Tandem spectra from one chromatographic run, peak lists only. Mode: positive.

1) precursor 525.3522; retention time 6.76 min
strong (>30%): 525.349
medium (5-30%): 117.087 133.088 186.122 314.199 327.188 360.246 455.213 509.405 522.597
weak (<5%): 101.098 224.164 250.978 274.190 444.959 469.370 475.788 522.355

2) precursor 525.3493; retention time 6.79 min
strong (>30%): 525.352
medium (5-30%): 80.952 117.090 133.085 175.133 299.121 313.202 315.301 327.205 381.173 383.834 441.026 495.285 509.404 522.193 522.587 523.044
weak (<5%): 491.252

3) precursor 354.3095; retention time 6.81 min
strong (>30%): 75.026 95.020 313.297 331.305 354.314
medium (5-30%): 113.076 119.052 127.149 131.088 145.111 195.172 303.806 313.261 332.318 335.265

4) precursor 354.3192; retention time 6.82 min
strong (>30%): 95.019 99.042 147.082 195.097 230.143 281.263 293.257 295.262 308.303 331.250 331.316 333.329

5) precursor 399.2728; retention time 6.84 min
strong (>30%): 399.269
medium (5-30%): 159.078 163.144 205.195 254.820 255.151 275.711 296.940 311.292 323.094 326.852 381.205 397.152

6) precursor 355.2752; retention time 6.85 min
strong (>30%): 77.006 129.070 211.046 219.922 223.064 229.209 313.280 315.308 331.289 349.311
medium (5-30%): 163.113 281.299 281.955 295.282 311.997 314.293 328.198 337.268

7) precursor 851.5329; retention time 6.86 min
strong (>30%): 851.539
medium (5-30%): 87.044 89.057 191.010 259.112 349.164 357.190 375.251 530.889 555.337 805.542 847.576 848.991
weak (<5%): 227.953 305.245 429.066 750.074 849.594

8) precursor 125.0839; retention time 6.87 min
strong (>30%): 125.084
medium (5-30%): 83.060 84.046 85.040 107.061

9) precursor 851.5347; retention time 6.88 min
strong (>30%): 851.543
medium (5-30%): 87.048 164.934 183.064 341.874 355.122 460.010 485.301 509.227 518.094 551.124 623.253 807.579 847.575 848.542 848.582 849.199
weak (<5%): 343.173

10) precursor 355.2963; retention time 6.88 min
strong (>30%): 78.002 95.014 97.048 127.072 144.051 147.086 149.100 183.153 281.290 290.132 294.253 313.295 331.312 332.299
medium (5-30%): 117.078 275.229 333.316

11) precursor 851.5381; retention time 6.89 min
strong (>30%): 851.535
medium (5-30%): 163.076 169.009 184.101 370.980 401.016 521.364 620.402 647.087 678.149 702.482 705.427 746.513 761.538 765.805 774.874 805.512 821.973

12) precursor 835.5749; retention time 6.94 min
strong (>30%): 835.574
medium (5-30%): 194.097 199.179 250.995 254.827 339.199 499.342 543.634 628.825 695.636 733.025 748.999 773.118 832.560 834.019
weak (<5%): 87.044 515.267 632.930

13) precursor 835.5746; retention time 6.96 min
strong (>30%): 202.054 215.162 216.162 283.165 330.842 365.099 509.520 601.370 786.455 793.522 822.949 833.667

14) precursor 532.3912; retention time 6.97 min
strong (>30%): 117.091
medium (5-30%): 101.094 118.095 146.111 159.011 175.130 185.999 204.156 233.173 264.047 293.223 355.204 387.271 469.372 475.268 482.062 512.933 530.476

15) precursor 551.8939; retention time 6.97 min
strong (>30%): 117.090 164.012 292.219 326.307 333.088 343.137 406.993 417.457 419.019 475.193 493.323 504.313 505.349 529.320 545.372 548.494 549.390

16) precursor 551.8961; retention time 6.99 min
strong (>30%): 81.035 117.089 135.054 142.937 215.150 244.165 350.275 491.123
medium (5-30%): 200.849 221.132 233.167 255.160 273.194 282.293 316.021 367.156 373.125 505.335

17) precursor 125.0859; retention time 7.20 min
strong (>30%): 83.061

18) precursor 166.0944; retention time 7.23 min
strong (>30%): 124.086 166.096
medium (5-30%): 84.040 85.039 125.065 144.957

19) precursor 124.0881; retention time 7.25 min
strong (>30%): 124.087
medium (5-30%): 83.060

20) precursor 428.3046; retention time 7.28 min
strong (>30%): 428.310
medium (5-30%): 101.074 115.081 153.005 164.930 213.919 258.881 301.142 319.191 355.347 382.334 425.208

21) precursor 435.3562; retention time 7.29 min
strong (>30%): 98.984
medium (5-30%): 89.063 110.895 151.098 172.991 267.178 409.286

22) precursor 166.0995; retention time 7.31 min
strong (>30%): 124.086 166.098
medium (5-30%): 107.058 123.079 125.089 134.069

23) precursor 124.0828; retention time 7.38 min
strong (>30%): 124.086
medium (5-30%): 83.059
weak (<5%): 78.106 107.061

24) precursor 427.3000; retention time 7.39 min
strong (>30%): 427.302
medium (5-30%): 151.029 194.183 269.190 364.237 382.322 401.371 408.081 424.410 425.253 425.338

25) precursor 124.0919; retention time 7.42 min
strong (>30%): 124.086
medium (5-30%): 123.091
weak (<5%): 123.046 124.037

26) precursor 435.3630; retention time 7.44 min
strong (>30%): 98.984
medium (5-30%): 85.104 103.050 145.103 166.049 172.999 180.112 187.115 210.989 230.991 239.242 244.101 255.991 285.201 295.120 368.775 377.229 417.312

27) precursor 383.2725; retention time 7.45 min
strong (>30%): 88.046 122.109 129.051 153.129 193.124 209.223

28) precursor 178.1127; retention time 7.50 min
strong (>30%): 79.054 94.063 119.047 132.064
medium (5-30%): 91.053

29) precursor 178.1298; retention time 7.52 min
strong (>30%): 91.054 134.070 153.940

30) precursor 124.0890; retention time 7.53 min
strong (>30%): 124.087
weak (<5%): 83.059 107.061

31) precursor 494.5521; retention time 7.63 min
strong (>30%): 81.069 104.108 117.086 175.135 203.056 206.162 229.044 268.262 283.177 372.163 379.153 393.206 492.558

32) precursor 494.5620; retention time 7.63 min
strong (>30%): 494.567
medium (5-30%): 98.987 99.086 163.910 171.006 179.068 182.952 183.226 254.098 283.175 303.994 325.094 354.276 380.000 387.266 457.342 492.268 492.560

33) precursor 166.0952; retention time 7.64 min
strong (>30%): 124.087 166.098
medium (5-30%): 125.021 125.966 150.070

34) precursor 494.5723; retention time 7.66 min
strong (>30%): 141.163 157.126 178.153 234.173 255.104 258.931 315.293 353.277 362.184 388.221 437.187

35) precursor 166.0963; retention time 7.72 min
strong (>30%): 124.086 166.098
medium (5-30%): 107.061 121.060 122.100 142.968

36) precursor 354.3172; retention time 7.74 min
strong (>30%): 313.293 331.303
medium (5-30%): 75.027 77.006 93.036 99.064 111.115 131.091 147.080 163.112 189.165 203.162 204.887 212.038 223.233 275.244 298.280 332.306

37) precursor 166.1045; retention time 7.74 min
strong (>30%): 124.087
medium (5-30%): 120.084 125.076 142.969 148.087 150.053
weak (<5%): 123.076 143.106

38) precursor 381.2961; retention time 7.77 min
strong (>30%): 381.297
medium (5-30%): 228.272 331.805 338.347
weak (<5%): 97.103 152.091 162.903 217.806 265.091 303.304 321.315 344.375 376.986 379.296

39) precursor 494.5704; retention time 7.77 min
strong (>30%): 494.565
medium (5-30%): 98.985 147.014 161.061 162.905 177.103 199.123 430.744
weak (<5%): 304.189 435.233 435.355 475.397

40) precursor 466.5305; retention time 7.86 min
strong (>30%): 466.536
medium (5-30%): 109.099 177.168 186.812 242.283 392.215 421.362 423.821

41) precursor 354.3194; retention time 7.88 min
strong (>30%): 331.302 354.320
medium (5-30%): 75.024 77.006 77.022 101.041 105.038 123.114 131.090 144.082 149.094 160.084 184.133 313.255 313.288 314.297 332.302 349.313

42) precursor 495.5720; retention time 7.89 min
strong (>30%): 495.572
medium (5-30%): 87.043 89.059 98.985 139.110 161.116 165.102 209.902 226.962 283.791 435.358 488.381 492.473 492.560 493.307 493.549

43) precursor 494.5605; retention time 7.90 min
strong (>30%): 494.568
medium (5-30%): 157.122 170.075 184.074 267.172 393.974 457.215
weak (<5%): 126.071 284.819 374.825 435.349 478.532 491.417

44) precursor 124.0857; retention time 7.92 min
strong (>30%): 124.086
weak (<5%): 83.059 84.046

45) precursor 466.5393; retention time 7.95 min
strong (>30%): 466.533
medium (5-30%): 155.179 226.047 242.275 273.251 384.744 418.917
weak (<5%): 170.001 302.061 348.756 450.110

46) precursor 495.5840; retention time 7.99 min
strong (>30%): 98.981 131.068 187.146 247.096 271.324 493.230 493.539
medium (5-30%): 339.206 377.257 438.205 457.342 478.244 483.832 491.375

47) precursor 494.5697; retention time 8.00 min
strong (>30%): 494.569
medium (5-30%): 98.983
weak (<5%): 87.041 89.058 115.075 154.122 155.010 183.205 230.099 248.210 270.310 311.290 431.309 442.497 443.338 452.283 473.389 493.060

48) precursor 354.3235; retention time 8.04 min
strong (>30%): 331.304
medium (5-30%): 75.030 77.006 97.049 99.057 121.068 131.084 139.147 147.081 167.044 207.072 313.285 332.298 335.270 338.333 339.250 340.245
weak (<5%): 219.212

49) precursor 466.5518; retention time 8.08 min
strong (>30%): 239.143 270.297 282.281 299.082 300.065 337.327 346.190 448.333 449.813 463.314 463.870

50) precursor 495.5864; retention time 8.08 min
strong (>30%): 98.982 101.093 169.050 215.093 242.286 243.285 247.049 250.145 267.176 381.332 441.795 457.343 467.355 492.554 493.548
medium (5-30%): 162.908 430.158

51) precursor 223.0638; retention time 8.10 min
strong (>30%): 223.066
medium (5-30%): 133.969 138.970 142.954 150.139 178.125 191.008 192.005 194.994 197.972 198.951 201.968 207.029 208.956

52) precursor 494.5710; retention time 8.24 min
strong (>30%): 494.565
medium (5-30%): 98.986
weak (<5%): 95.084 104.105 115.029 161.133 281.236 281.793 355.205 359.824 381.175 434.125 492.315

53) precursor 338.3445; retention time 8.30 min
strong (>30%): 83.088 86.060 97.099 125.097 125.134 198.184 258.870 272.907 303.305 309.680 321.311
medium (5-30%): 100.074 167.172 195.175 217.123 220.113 269.153 295.188

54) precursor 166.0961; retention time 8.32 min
strong (>30%): 124.088 166.097
medium (5-30%): 124.052 125.069 125.089 149.025

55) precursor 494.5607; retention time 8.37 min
strong (>30%): 494.564
medium (5-30%): 98.982
weak (<5%): 117.087 242.277 268.293 270.317 278.210 302.818 306.122 319.283 320.807 342.800 399.794 435.362 491.216 492.552

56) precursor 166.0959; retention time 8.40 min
strong (>30%): 124.087 166.098
medium (5-30%): 125.074 148.089 151.017
weak (<5%): 127.045 138.080 149.071 150.057

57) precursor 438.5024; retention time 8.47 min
strong (>30%): 98.983 438.506
medium (5-30%): 87.042 116.996 190.054 253.090 267.847 372.804
weak (<5%): 367.117

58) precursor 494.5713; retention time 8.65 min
strong (>30%): 494.567
weak (<5%): 98.984 116.997 137.008 242.281 254.046 254.097 280.065 324.041 333.174 407.741 454.407 475.451 476.304 481.271 484.479 491.983 492.546

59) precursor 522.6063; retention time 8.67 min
strong (>30%): 141.162 155.089 182.970 184.073 190.898 212.246 213.056 270.329 300.949 311.287 325.169 353.007 413.310 440.817 519.355 519.544 520.584 520.915

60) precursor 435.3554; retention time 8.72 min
strong (>30%): 98.984
medium (5-30%): 116.995 267.173
weak (<5%): 89.058 117.092 134.999 214.259 215.986 375.079 435.357

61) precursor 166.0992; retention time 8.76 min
strong (>30%): 124.087 166.098
medium (5-30%): 108.082 125.088 149.108
weak (<5%): 107.059 125.070 148.087 149.088

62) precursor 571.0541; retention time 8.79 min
strong (>30%): 571.055
medium (5-30%): 117.092 124.084 151.069 165.120 191.051 213.056 213.108 229.145 233.087 244.087 265.064 284.275 356.958 373.134 403.765 490.251 493.376

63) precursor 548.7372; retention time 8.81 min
strong (>30%): 117.091 175.134
medium (5-30%): 81.068 98.983 101.096 108.084 127.070 152.005 173.114 231.215 233.174 234.174 242.279 349.254 420.105 546.356 546.405 546.466

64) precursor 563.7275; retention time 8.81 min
strong (>30%): 282.278 282.304 299.303 310.307 561.329
medium (5-30%): 81.030 117.091 157.105 201.036 228.813 233.172 243.154 258.088 273.185 301.209 311.319 327.332 504.866

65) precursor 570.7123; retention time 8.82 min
strong (>30%): 84.044 87.044 115.112 173.133 186.122 203.130 211.047 227.201 233.158 248.166 255.059 262.801 281.322 349.252 405.987 429.277 552.488 568.550

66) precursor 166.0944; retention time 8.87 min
strong (>30%): 124.086 166.096
medium (5-30%): 125.092 148.086
weak (<5%): 83.062 126.071 126.140 150.068

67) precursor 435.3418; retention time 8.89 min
strong (>30%): 98.984
medium (5-30%): 116.994
weak (<5%): 85.100 136.084 169.196 193.070 267.175 357.235 390.430 433.285

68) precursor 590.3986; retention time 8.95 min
strong (>30%): 587.550 588.553 590.399
medium (5-30%): 117.093 137.103 256.156 309.325 310.305 372.251 487.320 515.018 587.399 588.330 588.381
weak (<5%): 186.107 393.262 441.736 550.962

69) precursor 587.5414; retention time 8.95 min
strong (>30%): 81.033 126.053 176.137 215.148 288.927 290.211 291.225 307.314 349.255 363.060 380.249 390.218 429.276 487.323 531.257 544.923 558.017 586.041

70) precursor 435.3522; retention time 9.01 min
strong (>30%): 98.984
medium (5-30%): 116.992
weak (<5%): 231.010 240.120 267.133 272.757 433.341

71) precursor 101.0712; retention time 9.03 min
strong (>30%): 101.070
medium (5-30%): 100.055 100.075 100.096

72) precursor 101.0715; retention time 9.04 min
strong (>30%): 101.071
medium (5-30%): 100.077
weak (<5%): 100.052

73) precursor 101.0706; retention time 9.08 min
strong (>30%): 101.070
medium (5-30%): 100.076 101.041
weak (<5%): 100.654 101.351

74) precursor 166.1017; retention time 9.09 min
strong (>30%): 124.086
medium (5-30%): 125.072 125.080 148.091
weak (<5%): 83.062 84.043 109.078 127.160 149.071 150.075

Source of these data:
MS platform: maXis
Study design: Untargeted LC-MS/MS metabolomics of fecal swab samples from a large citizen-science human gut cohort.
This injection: run type: blank
Study: AmericanGut3K dataset
Accession: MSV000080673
